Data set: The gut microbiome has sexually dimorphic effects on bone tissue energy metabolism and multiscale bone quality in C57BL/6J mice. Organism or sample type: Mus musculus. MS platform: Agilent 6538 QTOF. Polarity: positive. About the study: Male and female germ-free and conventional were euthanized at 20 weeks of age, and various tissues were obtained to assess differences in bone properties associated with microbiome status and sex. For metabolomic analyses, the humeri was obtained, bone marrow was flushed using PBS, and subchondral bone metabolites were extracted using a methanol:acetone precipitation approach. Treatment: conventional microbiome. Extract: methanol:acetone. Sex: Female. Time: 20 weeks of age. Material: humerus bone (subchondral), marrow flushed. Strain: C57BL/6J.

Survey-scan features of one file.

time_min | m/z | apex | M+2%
2.64 | 498.301 | 8.8e4 | -
2.64 | 497.812 | 2.0e4 | -
2.66 | 508.280 | 1.7e4 | -
2.66 | 217.097 | 6.9e3 | -
2.68 | 393.206 | 1.0e6 | 3
2.68 | 476.292 | 1.1e5 | -
2.68 | 473.813 | 2.4e4 | -
2.68 | 416.278 | 9.9e3 | -
2.68 | 889.538 | 7.4e3 | -
2.70 | 388.249 | 4.8e4 | -
2.70 | 484.279 | 2.2e4 | -
2.70 | 316.980 | 1.5e4 | -
2.73 | 409.178 | 1.9e5 | 10
2.73 | 202.987 | 4.0e4 | -
2.73 | 371.159 | 2.9e4 | -
2.73 | 371.219 | 2.3e4 | -
2.73 | 439.141 | 7.4e3 | -
2.73 | 104.293 | 6.9e3 | -
2.75 | 181.007 | 1.1e5 | -
2.75 | 192.237 | 1.1e4 | -
2.75 | 218.962 | 1.1e4 | -
2.75 | 166.128 | 1.0e4 | -
2.75 | 119.032 | 1.0e4 | -
2.77 | 313.048 | 1.7e4 | -
2.77 | 110.031 | 1.1e4 | -
2.77 | 174.203 | 9.7e3 | -
2.79 | 159.025 | 4.6e4 | -
2.79 | 116.102 | 3.3e4 | -
2.79 | 196.982 | 1.6e4 | -
2.79 | 415.250 | 1.5e4 | -
2.79 | 139.104 | 9.6e3 | -
2.79 | 217.103 | 7.6e3 | -
2.82 | 137.041 | 1.9e5 | -
2.82 | 432.274 | 5.8e4 | -
2.82 | 291.062 | 2.2e4 | -
2.82 | 519.823 | 1.8e4 | -
2.82 | 529.310 | 1.7e4 | -
2.82 | 140.103 | 1.4e4 | -
2.82 | 541.841 | 7.8e3 | -
2.82 | 583.285 | 6.8e3 | -
2.84 | 522.300 | 6.4e4 | -
2.84 | 530.287 | 3.4e4 | -
2.84 | 1021.617 | 7.0e3 | -
2.84 | 147.087 | 6.7e3 | -
2.88 | 506.290 | 4.2e4 | -
2.88 | 495.827 | 2.1e4 | -
2.88 | 152.115 | 1.6e4 | -
2.88 | 433.280 | 1.1e4 | -
2.88 | 973.618 | 1.1e4 | -
2.88 | 123.939 | 9.2e3 | -
2.91 | 437.227 | 8.8e5 | 4
2.91 | 453.201 | 3.6e5 | 11
2.91 | 138.097 | 1.2e5 | -
2.91 | 517.835 | 1.4e4 | -
2.91 | 380.008 | 1.0e4 | -
2.91 | 989.592 | 7.4e3 | -
2.93 | 124.082 | 9.3e5 | -
2.93 | 205.063 | 3.1e5 | -
2.93 | 460.307 | 1.3e4 | -
2.95 | 312.021 | 1.1e4 | -
2.95 | 221.035 | 1.1e4 | -
2.95 | 266.068 | 9.2e3 | -
2.98 | 291.133 | 2.1e4 | -
3.00 | 227.048 | 1.1e5 | -
3.00 | 139.104 | 1.1e4 | -
3.02 | 120.097 | 4.0e4 | -
3.02 | 118.120 | 3.1e4 | -
3.02 | 559.312 | 9.5e3 | -
3.04 | 371.159 | 3.3e4 | -
3.04 | 553.234 | 1.2e4 | -
3.04 | 439.141 | 1.1e4 | -
3.04 | 104.257 | 9.7e3 | -
3.04 | 541.833 | 7.6e3 | -
3.07 | 103.952 | 1.4e5 | -
3.07 | 105.951 | 6.6e4 | -
3.07 | 544.313 | 3.7e4 | -
3.07 | 552.801 | 1.5e4 | -
3.07 | 357.143 | 1.4e4 | -
3.07 | 104.282 | 8.1e3 | -
3.09 | 295.033 | 1.6e4 | -
3.09 | 244.072 | 1.3e4 | -
3.09 | 363.016 | 1.3e4 | -
3.11 | 481.253 | 6.5e5 | 5
3.11 | 520.315 | 8.1e4 | -
3.11 | 528.302 | 5.6e4 | -
3.11 | 536.286 | 1.3e4 | -
3.13 | 476.299 | 3.4e4 | -
3.16 | 497.230 | 3.8e5 | 10
3.16 | 549.241 | 1.4e4 | -
3.16 | 504.328 | 1.4e4 | -
3.16 | 539.852 | 1.0e4 | -
3.18 | 134.093 | 1.7e4 | -
3.18 | 104.349 | 6.8e3 | -
3.20 | 162.123 | 1.5e4 | -
3.20 | 363.023 | 1.3e4 | -
3.20 | 104.275 | 9.5e3 | -
3.20 | 104.268 | 9.2e3 | -
3.20 | 104.300 | 8.6e3 | -
3.23 | 120.097 | 3.6e4 | -
3.23 | 148.110 | 2.0e4 | -
3.23 | 106.108 | 9.1e3 | -
3.23 | 104.321 | 7.7e3 | -
3.25 | 581.321 | 8.1e3 | -
3.27 | 116.106 | 1.9e4 | -
3.27 | 158.959 | 1.5e4 | -
3.27 | 573.840 | 7.2e3 | -
3.27 | 104.339 | 6.6e3 | -
3.29 | 520.323 | 2.0e4 | -
3.32 | 104.257 | 8.8e3 | -
3.34 | 541.259 | 3.2e5 | -
3.34 | 542.327 | 7.0e4 | -
3.34 | 550.318 | 6.1e4 | -
3.34 | 558.301 | 2.1e4 | -
3.34 | 551.314 | 2.0e4 | -
3.34 | 106.112 | 8.0e3 | -
3.34 | 540.353 | 7.1e3 | -
3.36 | 525.285 | 4.5e5 | -
3.36 | 593.263 | 1.8e4 | -
3.36 | 596.334 | 7.2e3 | -
3.38 | 526.282 | 1.1e5 | -
3.38 | 542.254 | 7.8e4 | 11
3.38 | 548.353 | 1.1e4 | -
3.41 | 243.019 | 1.1e4 | -
3.43 | 552.302 | 2.7e4 | -
3.43 | 544.816 | 2.2e4 | -
3.48 | 603.335 | 8.0e3 | -
3.48 | 595.349 | 6.6e3 | -
3.52 | 226.948 | 4.7e4 | -
3.52 | 200.950 | 7.0e3 | -
3.54 | 242.922 | 2.2e4 | -
3.54 | 116.102 | 1.5e4 | -
3.54 | 430.908 | 6.2e3 | -
3.57 | 585.277 | 2.0e5 | 14
3.57 | 572.325 | 6.5e4 | -
3.57 | 564.341 | 6.4e4 | -
3.57 | 580.315 | 2.3e4 | -
3.57 | 637.295 | 1.7e4 | -
3.57 | 561.865 | 7.1e3 | -
3.59 | 574.315 | 2.0e4 | -
3.59 | 592.383 | 1.0e4 | -
3.61 | 122.095 | 4.0e5 | -
3.61 | 569.309 | 3.6e5 | 6
3.61 | 365.100 | 4.6e4 | -
3.61 | 108.077 | 4.2e4 | -
3.61 | 566.325 | 3.3e4 | -
3.61 | 216.918 | 3.0e4 | -
3.61 | 150.123 | 2.9e4 | -
3.63 | 586.354 | 3.8e4 | -
3.63 | 120.101 | 3.3e4 | -
3.63 | 588.343 | 1.8e4 | -
3.63 | 218.915 | 1.0e4 | -
3.63 | 627.265 | 7.5e3 | -
3.66 | 121.086 | 1.1e4 | -
3.66 | 206.890 | 8.9e3 | -
3.70 | 104.104 | 5.8e6 | -
3.75 | 104.367 | 1.4e4 | -
3.79 | 112.895 | 5.9e4 | -
3.79 | 594.340 | 3.6e4 | -
3.79 | 586.860 | 1.8e4 | -
3.82 | 114.891 | 3.0e4 | -
3.82 | 112.046 | 2.0e4 | -
3.82 | 596.325 | 1.8e4 | -
3.82 | 602.328 | 1.7e4 | -
3.82 | 266.068 | 1.6e4 | -
3.82 | 588.841 | 1.2e4 | -
3.82 | 248.866 | 9.1e3 | -
3.82 | 104.431 | 8.0e3 | -
3.84 | 282.043 | 1.5e4 | -
3.86 | 104.413 | 7.9e3 | -
3.86 | 681.323 | 7.8e3 | -
3.88 | 629.305 | 1.2e5 | -
3.88 | 614.336 | 3.8e4 | -
3.88 | 232.891 | 1.9e4 | -
3.88 | 234.891 | 7.7e3 | -
3.93 | 120.097 | 2.7e4 | -
4.00 | 192.010 | 2.6e4 | -
4.00 | 618.343 | 1.9e4 | -
4.00 | 610.352 | 1.3e4 | -
4.02 | 132.075 | 5.5e4 | -
4.02 | 616.355 | 3.9e4 | -
4.02 | 624.341 | 2.5e4 | -
4.02 | 176.035 | 2.3e4 | -
4.02 | 608.369 | 2.1e4 | -
4.02 | 626.333 | 9.6e3 | -
4.02 | 136.045 | 8.2e3 | -
4.09 | 169.983 | 9.4e4 | -
4.09 | 185.958 | 5.9e4 | -
4.09 | 148.000 | 1.1e4 | -
4.09 | 187.955 | 6.8e3 | -
4.11 | 673.330 | 1.3e5 | 14
4.11 | 340.176 | 2.0e4 | -
4.11 | 316.980 | 1.1e4 | -
4.11 | 332.953 | 9.4e3 | -
4.13 | 657.363 | 7.2e4 | 8
4.13 | 201.928 | 3.4e4 | -
4.13 | 321.928 | 1.3e4 | -
4.13 | 305.957 | 1.1e4 | -
4.13 | 680.433 | 8.1e3 | -
4.16 | 203.929 | 7.3e3 | -
4.16 | 630.885 | 7.0e3 | -
4.20 | 648.343 | 1.6e4 | -
4.20 | 640.354 | 1.4e4 | -
4.25 | 646.352 | 2.9e4 | -
4.25 | 638.367 | 2.7e4 | -
4.25 | 630.378 | 1.0e4 | -
4.27 | 102.127 | 2.5e5 | -
4.27 | 136.110 | 7.4e4 | -
4.29 | 242.922 | 2.3e4 | -
4.29 | 122.160 | 6.7e3 | -
4.32 | 122.923 | 3.1e4 | -
4.32 | 258.896 | 1.8e4 | -
4.32 | 274.870 | 8.4e3 | -
4.32 | 106.948 | 7.6e3 | -
4.32 | 337.902 | 7.1e3 | -
4.32 | 107.070 | 6.6e3 | -
4.32 | 394.869 | 6.5e3 | -
4.32 | 662.867 | 6.4e3 | -
4.32 | 190.908 | 6.3e3 | -
4.34 | 362.189 | 1.6e4 | -
4.34 | 104.353 | 1.2e4 | -
4.34 | 104.445 | 6.7e3 | -
4.36 | 106.108 | 1.5e4 | -
4.36 | 167.152 | 1.4e4 | -
4.36 | 370.175 | 8.2e3 | -
4.36 | 104.516 | 6.2e3 | -
4.38 | 717.353 | 9.4e4 | 17
4.38 | 701.385 | 2.5e4 | -
4.38 | 207.982 | 2.2e4 | -
4.38 | 104.268 | 2.1e4 | -
4.38 | 104.300 | 1.8e4 | -
4.38 | 162.109 | 1.4e4 | -
4.38 | 139.121 | 1.1e4 | -
4.38 | 328.009 | 8.1e3 | -
4.38 | 327.984 | 7.0e3 | -
4.41 | 132.075 | 1.9e5 | -
4.41 | 192.010 | 5.6e4 | -
4.41 | 132.099 | 5.4e4 | -
4.41 | 176.035 | 3.8e4 | -
4.41 | 192.121 | 3.1e4 | -
4.41 | 176.062 | 2.5e4 | -
4.41 | 188.065 | 2.3e4 | -
4.41 | 192.034 | 2.3e4 | -
4.41 | 670.356 | 1.6e4 | -
4.41 | 208.007 | 1.5e4 | -
4.41 | 114.065 | 1.1e4 | -
4.43 | 332.198 | 3.1e4 | -
4.45 | 120.078 | 1.7e5 | -
4.45 | 103.053 | 3.2e4 | -
4.45 | 668.367 | 2.6e4 | -
4.45 | 660.380 | 2.0e4 | -
4.45 | 176.159 | 1.9e4 | -
4.45 | 166.083 | 1.4e4 | -
4.45 | 226.037 | 1.1e4 | -
4.45 | 242.012 | 1.1e4 | -
4.45 | 210.043 | 1.1e4 | -
4.45 | 226.022 | 9.9e3 | -
4.45 | 182.075 | 8.4e3 | -
4.45 | 107.045 | 8.1e3 | -
4.47 | 652.397 | 7.2e3 | -
4.47 | 148.000 | 7.2e3 | -
4.50 | 332.953 | 8.3e3 | -
4.50 | 692.369 | 7.0e3 | -
4.52 | 100.109 | 6.0e4 | -
4.54 | 112.895 | 3.0e4 | -
4.54 | 126.019 | 1.3e4 | -
4.56 | 114.891 | 1.4e4 | -
4.56 | 684.886 | 6.8e3 | -
4.59 | 387.277 | 9.7e3 | -
4.59 | 676.393 | 7.0e3 | -
4.61 | 384.196 | 5.2e4 | -
4.61 | 392.186 | 2.1e4 | -
4.63 | 170.028 | 5.3e4 | -
4.63 | 745.408 | 3.9e4 | -
4.63 | 761.388 | 3.1e4 | 18
4.63 | 154.056 | 2.9e4 | -
4.63 | 136.045 | 2.9e4 | -
4.63 | 229.149 | 1.3e4 | -
4.66 | 682.394 | 1.7e4 | -
4.68 | 136.074 | 4.1e4 | -
4.68 | 123.042 | 2.0e4 | -
4.68 | 674.405 | 1.8e4 | -
4.68 | 165.050 | 1.8e4 | -
4.68 | 226.043 | 1.4e4 | -
4.68 | 119.048 | 9.4e3 | -
4.68 | 182.080 | 7.1e3 | -
4.68 | 147.041 | 6.7e3 | -
4.70 | 137.106 | 1.3e4 | -
4.70 | 365.100 | 8.3e3 | -
4.72 | 376.187 | 3.6e4 | -
4.72 | 172.130 | 2.9e4 | -
4.72 | 139.117 | 7.7e3 | -
4.72 | 123.135 | 7.4e3 | -
4.75 | 365.293 | 4.4e4 | -
4.75 | 152.115 | 1.7e4 | -
4.75 | 174.143 | 1.3e4 | -
4.77 | 124.086 | 1.7e6 | -
4.77 | 138.101 | 1.4e5 | -
4.77 | 748.516 | 1.1e4 | -
4.77 | 485.351 | 9.8e3 | -
4.79 | 792.543 | 2.3e4 | 20
4.79 | 790.527 | 1.0e4 | -
4.79 | 788.514 | 9.8e3 | -
4.79 | 814.527 | 9.2e3 | -
4.79 | 724.516 | 7.3e3 | -
4.81 | 124.132 | 9.4e4 | -
4.81 | 124.152 | 5.1e4 | -
4.81 | 764.510 | 1.9e4 | -
4.81 | 166.128 | 1.0e4 | -
4.81 | 793.542 | 1.0e4 | -
4.81 | 461.255 | 8.1e3 | -
4.81 | 768.544 | 6.4e3 | -
4.84 | 696.420 | 9.3e3 | -
4.84 | 786.494 | 7.5e3 | -
4.86 | 125.087 | 1.4e5 | -
4.86 | 406.214 | 3.1e4 | -
4.86 | 789.433 | 2.8e4 | -
4.86 | 805.411 | 1.7e4 | -
4.86 | 214.003 | 1.2e4 | -
4.86 | 812.513 | 7.9e3 | -
4.88 | 704.409 | 1.0e4 | -
4.93 | 164.024 | 2.2e4 | -
4.93 | 179.997 | 9.5e3 | -
5.04 | 122.068 | 7.8e3 | -
5.09 | 150.012 | 1.0e4 | -
5.09 | 718.434 | 6.7e3 | -
5.11 | 428.227 | 3.7e4 | -
5.11 | 833.464 | 1.7e4 | -
5.11 | 436.209 | 1.2e4 | -
5.11 | 849.434 | 9.5e3 | -
5.16 | 154.021 | 6.2e3 | -
5.18 | 160.031 | 2.8e4 | -
5.18 | 176.002 | 7.7e3 | -
5.20 | 116.069 | 2.8e4 | -
5.20 | 194.112 | 9.5e3 | -
5.22 | 138.048 | 7.9e3 | -
5.34 | 458.228 | 9.8e3 | -
5.36 | 450.237 | 3.3e4 | -
5.36 | 877.485 | 1.0e4 | -
5.38 | 158.114 | 1.2e4 | -
5.43 | 191.038 | 2.6e4 | -
5.43 | 256.818 | 6.2e3 | -
5.45 | 144.099 | 2.2e4 | -
5.45 | 207.010 | 6.7e3 | -
5.47 | 130.048 | 7.0e3 | -
5.52 | 156.039 | 1.5e4 | -
5.54 | 118.082 | 2.1e5 | -
5.54 | 140.066 | 2.2e4 | -
5.56 | 466.326 | 1.3e4 | -
5.59 | 472.247 | 3.6e4 | -
5.59 | 548.264 | 2.4e4 | -
5.59 | 464.308 | 1.2e4 | -
5.59 | 480.239 | 1.1e4 | -
5.59 | 921.510 | 7.3e3 | -
5.59 | 385.267 | 7.3e3 | -
5.61 | 526.282 | 9.1e4 | 13
5.61 | 438.289 | 4.1e4 | -
5.61 | 570.247 | 1.1e4 | -
5.61 | 460.270 | 1.1e4 | -
5.61 | 549.274 | 7.1e3 | -
5.63 | 502.284 | 1.7e4 | -
5.65 | 526.290 | 9.3e4 | -
5.68 | 480.300 | 1.8e4 | -
5.72 | 482.314 | 6.0e4 | 6
5.72 | 504.297 | 1.7e4 | -
5.77 | 454.283 | 2.6e4 | -
5.77 | 476.269 | 7.4e3 | -
5.81 | 139.100 | 8.1e3 | -
5.84 | 494.264 | 3.2e4 | -
5.84 | 502.253 | 1.0e4 | -
5.86 | 449.146 | 1.2e4 | -
5.86 | 471.122 | 8.7e3 | -
5.88 | 878.557 | 1.3e4 | -
5.88 | 395.097 | 9.3e3 | -
5.88 | 511.098 | 8.7e3 | -
5.90 | 451.160 | 1.3e5 | 5
5.90 | 473.140 | 1.2e5 | 5
5.90 | 553.079 | 1.0e4 | -
5.93 | 495.123 | 4.0e4 | -
5.93 | 489.113 | 1.2e4 | -
5.95 | 854.560 | 1.2e4 | -
5.97 | 856.573 | 1.9e4 | 23
6.00 | 834.589 | 7.1e4 | 18
6.00 | 830.555 | 6.6e4 | -
6.00 | 832.571 | 3.4e4 | -
6.00 | 852.538 | 1.4e4 | -
6.02 | 124.086 | 1.3e6 | -
6.02 | 806.556 | 2.8e5 | 20
6.02 | 828.542 | 7.2e4 | -
6.02 | 810.591 | 3.1e4 | 16
6.02 | 886.501 | 8.6e3 | 53
6.02 | 844.515 | 6.3e3 | -
6.04 | 782.559 | 8.8e4 | 29
6.04 | 804.542 | 3.0e4 | -
6.04 | 478.320 | 1.1e4 | -
6.04 | 524.265 | 1.0e4 | -
6.06 | 516.277 | 3.5e4 | -
6.06 | 768.583 | 7.6e3 | -
6.06 | 513.799 | 7.2e3 | -
6.09 | 786.592 | 2.1e4 | -
6.13 | 758.560 | 9.0e4 | -
